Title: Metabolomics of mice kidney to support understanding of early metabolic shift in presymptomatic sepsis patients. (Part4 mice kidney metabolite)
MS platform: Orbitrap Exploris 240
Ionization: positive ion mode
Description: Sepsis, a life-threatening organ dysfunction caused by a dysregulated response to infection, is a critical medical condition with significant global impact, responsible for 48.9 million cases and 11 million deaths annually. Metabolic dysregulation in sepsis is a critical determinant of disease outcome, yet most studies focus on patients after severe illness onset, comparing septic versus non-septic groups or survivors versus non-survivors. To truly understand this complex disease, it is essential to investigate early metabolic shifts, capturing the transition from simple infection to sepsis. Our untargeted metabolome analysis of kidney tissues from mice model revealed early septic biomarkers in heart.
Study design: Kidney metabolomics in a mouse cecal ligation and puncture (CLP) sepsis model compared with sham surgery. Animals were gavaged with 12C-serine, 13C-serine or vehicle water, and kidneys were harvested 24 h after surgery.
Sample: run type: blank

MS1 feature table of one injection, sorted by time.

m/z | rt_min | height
169.086 | 9.00 | 1.5e5
341.305 | 9.00 | 9.9e4
415.211 | 9.00 | 8.9e4
372.892 | 9.00 | 7.6e4
277.237 | 9.01 | 3.1e5
359.243 | 9.01 | 3.0e5
278.888 | 9.01 | 1.4e5
115.075 | 9.01 | 1.0e5
288.922 | 9.02 | 1.4e5
293.209 | 9.03 | 2.5e5
256.264 | 9.03 | 2.1e5
118.979 | 9.03 | 2.0e5
250.178 | 9.03 | 1.2e5
188.128 | 9.03 | 8.6e4
399.179 | 9.04 | 2.1e5
222.113 | 9.04 | 1.7e5
253.216 | 9.04 | 1.7e5
83.060 | 9.04 | 1.4e5
281.247 | 9.04 | 1.3e5
85.065 | 9.04 | 1.3e5
355.215 | 9.05 | 3.3e5
415.248 | 9.05 | 3.0e5
183.174 | 9.05 | 2.5e5
130.963 | 9.05 | 1.6e5
116.071 | 9.05 | 1.5e5
357.245 | 9.07 | 4.1e5
837.449 | 9.07 | 2.7e5
406.297 | 9.07 | 2.7e5
659.482 | 9.07 | 2.3e5
173.078 | 9.07 | 1.8e5
227.164 | 9.07 | 1.3e5
397.237 | 9.08 | 4.9e5
375.255 | 9.08 | 2.9e5
131.070 | 9.08 | 2.4e5
123.117 | 9.08 | 1.9e5
141.102 | 9.08 | 1.9e5
411.253 | 9.08 | 1.7e5
183.078 | 9.08 | 1.4e5
119.959 | 9.08 | 1.4e5
432.280 | 9.09 | 1.2e5
123.092 | 9.11 | 1.6e5
887.790 | 9.12 | 2.3e5
333.299 | 9.12 | 1.2e5
742.770 | 9.13 | 1.9e5
747.562 | 9.14 | 4.4e5
710.635 | 9.14 | 2.9e5
447.347 | 9.14 | 1.6e5
308.900 | 9.14 | 1.6e5
749.349 | 9.15 | 4.8e5
675.462 | 9.15 | 4.8e5
835.333 | 9.15 | 4.5e5
708.332 | 9.15 | 2.4e5
840.094 | 9.15 | 1.5e5
834.628 | 9.16 | 4.5e5
467.205 | 9.16 | 3.4e5
889.599 | 9.16 | 2.4e5
745.669 | 9.16 | 1.8e5
705.783 | 9.16 | 1.4e5
713.029 | 9.17 | 4.8e5
746.933 | 9.17 | 4.8e5
792.087 | 9.17 | 2.9e5
787.029 | 9.17 | 2.6e5
675.843 | 9.17 | 2.5e5
835.276 | 9.17 | 2.1e5
746.298 | 9.18 | 4.0e5
313.274 | 9.18 | 1.5e5
326.378 | 9.19 | 4.1e5
838.738 | 9.19 | 3.5e5
946.577 | 9.19 | 3.1e5
698.265 | 9.19 | 2.7e5
484.384 | 9.19 | 2.6e5
264.873 | 9.19 | 2.3e5
387.274 | 9.19 | 2.2e5
528.411 | 9.19 | 1.9e5
245.100 | 9.19 | 1.9e5
192.972 | 9.19 | 1.7e5
791.035 | 9.20 | 4.7e5
711.931 | 9.20 | 4.5e5
790.812 | 9.20 | 4.0e5
837.271 | 9.20 | 4.0e5
396.332 | 9.20 | 3.7e5
752.187 | 9.20 | 3.4e5
750.718 | 9.20 | 3.0e5
786.921 | 9.20 | 3.0e5
788.981 | 9.20 | 2.9e5
440.358 | 9.20 | 2.9e5
836.744 | 9.20 | 2.7e5
837.565 | 9.20 | 2.5e5
784.590 | 9.20 | 2.1e5
267.925 | 9.20 | 1.9e5
352.306 | 9.21 | 5.0e5
675.747 | 9.21 | 5.0e5
835.568 | 9.21 | 4.5e5
748.089 | 9.21 | 2.4e5
637.469 | 9.21 | 2.3e5
750.558 | 9.23 | 5.1e5
790.756 | 9.23 | 4.5e5
837.446 | 9.23 | 4.2e5
835.861 | 9.23 | 4.2e5
749.190 | 9.23 | 3.7e5
749.663 | 9.23 | 3.5e5
786.980 | 9.23 | 3.0e5
790.034 | 9.23 | 2.7e5
749.243 | 9.24 | 4.8e5
711.433 | 9.24 | 4.7e5
945.644 | 9.24 | 4.4e5
749.717 | 9.24 | 3.6e5
838.621 | 9.24 | 3.6e5
837.212 | 9.24 | 3.6e5
790.481 | 9.24 | 3.4e5
837.740 | 9.24 | 3.3e5
792.144 | 9.24 | 2.9e5
834.685 | 9.24 | 2.8e5
891.096 | 9.24 | 2.6e5
746.880 | 9.25 | 5.1e5
675.367 | 9.25 | 4.8e5
745.726 | 9.25 | 3.5e5
887.789 | 9.25 | 3.1e5
945.108 | 9.25 | 3.0e5
750.347 | 9.25 | 2.7e5
749.612 | 9.26 | 4.8e5
887.601 | 9.26 | 4.7e5
318.244 | 9.26 | 4.6e5
203.086 | 9.26 | 4.5e5
711.782 | 9.26 | 4.4e5
713.131 | 9.26 | 4.4e5
109.101 | 9.26 | 4.3e5
301.218 | 9.26 | 4.3e5
710.334 | 9.26 | 4.1e5
747.984 | 9.26 | 4.0e5
323.200 | 9.26 | 3.9e5
747.930 | 9.26 | 3.8e5
744.194 | 9.26 | 3.7e5
385.293 | 9.26 | 3.6e5
415.210 | 9.26 | 3.0e5
886.665 | 9.27 | 5.1e5
788.483 | 9.27 | 5.1e5
835.686 | 9.27 | 4.5e5
835.744 | 9.27 | 4.3e5
95.085 | 9.27 | 4.2e5
712.132 | 9.27 | 3.8e5
503.206 | 9.27 | 3.4e5
310.238 | 9.27 | 3.3e5
793.198 | 9.27 | 3.0e5
791.142 | 9.28 | 4.9e5
709.035 | 9.28 | 4.9e5
233.190 | 9.28 | 3.1e5
837.330 | 9.29 | 2.8e5
637.469 | 9.29 | 2.1e5
745.463 | 9.29 | 2.0e5
886.729 | 9.31 | 2.9e5
708.484 | 9.31 | 2.3e5
793.973 | 9.31 | 1.6e5
190.077 | 9.32 | 1.2e5
833.214 | 9.36 | 1.7e5
335.279 | 9.37 | 1.2e5
371.315 | 9.38 | 1.4e5
623.453 | 9.39 | 1.7e5
473.345 | 9.40 | 2.2e5
253.216 | 9.40 | 2.2e5
741.458 | 9.41 | 1.8e5
398.275 | 9.41 | 1.6e5
282.279 | 9.41 | 1.5e5
443.241 | 9.41 | 1.3e5
739.607 | 9.41 | 1.2e5
271.190 | 9.42 | 3.7e5
344.226 | 9.42 | 3.3e5
293.173 | 9.42 | 2.6e5
288.217 | 9.42 | 2.1e5
413.251 | 9.42 | 1.6e5
349.181 | 9.42 | 1.2e5
390.358 | 9.43 | 2.8e5
719.446 | 9.43 | 2.6e5
834.512 | 9.43 | 1.8e5
267.268 | 9.43 | 1.8e5
697.433 | 9.45 | 4.4e5
364.227 | 9.45 | 1.9e5
115.038 | 9.45 | 1.5e5
385.137 | 9.45 | 9.5e4
393.309 | 9.46 | 2.2e5
402.339 | 9.46 | 1.3e5
300.202 | 9.47 | 1.0e5
225.132 | 9.47 | 9.5e4
121.101 | 9.48 | 8.7e4
615.957 | 9.49 | 1.7e5
544.846 | 9.49 | 1.4e5
704.516 | 9.49 | 1.1e5
787.872 | 9.50 | 1.8e5
129.055 | 9.50 | 1.1e5
183.174 | 9.51 | 8.3e4
660.490 | 9.52 | 1.7e5
115.075 | 9.52 | 9.7e4
572.437 | 9.53 | 2.8e5
616.462 | 9.53 | 2.6e5
269.209 | 9.53 | 2.5e5
615.456 | 9.53 | 2.5e5
794.597 | 9.53 | 2.3e5
601.440 | 9.53 | 1.7e5
273.097 | 9.53 | 1.2e5
520.333 | 9.53 | 1.1e5
